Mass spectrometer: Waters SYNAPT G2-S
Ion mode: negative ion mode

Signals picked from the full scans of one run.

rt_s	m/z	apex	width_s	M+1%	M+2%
234	201.112	5.0e2	3	-	-
234	469.164	3.5e2	7	-	-
234	259.991	2.7e2	7	-	-
235	285.179	4.7e3	4	-	-
235	447.087	3.9e3	5	25	-
235	399.161	1.7e3	4	-	-
235	322.124	9.5e2	4	-	-
235	461.103	8.3e2	5	-	-
235	469.068	5.4e2	5	-	-
235	241.143	3.8e2	5	-	-
236	347.130	1.7e3	6	-	-
236	191.073	1.5e3	4	-	-
236	403.192	1.3e3	5	-	-
236	197.081	5.9e2	5	-	-
236	289.163	4.5e2	6	-	-
236	259.060	4.4e2	4	-	-
236	491.112	2.8e2	6	-	-
236	473.195	2.7e2	8	-	-
237	282.132	2.7e3	5	-	-
237	251.126	2.5e3	4	20	-
237	199.097	1.3e3	4	-	-
237	411.073	9.6e2	5	37	-
237	315.189	6.7e2	5	-	-
237	184.097	4.7e2	4	-	-
237	491.076	4.4e2	4	-	-
237	426.171	4.1e2	3	-	-
237	178.049	3.5e2	12	-	-
237	547.008	3.4e2	24	-	-
237	273.132	3.2e2	6	-	-
237	172.096	2.8e2	11	-	-
237	261.110	2.5e2	7	-	-
238	503.112	3.9e3	4	-	-
238	591.163	3.2e3	5	-	-
238	418.203	1.5e3	4	-	-
238	348.144	1.4e3	11	32	-
238	457.107	1.1e3	4	-	-
238	349.182	1.1e3	4	-	-
238	547.137	1.0e3	4	-	-
238	253.048	9.3e2	4	-	-
238	329.063	6.5e2	4	-	-
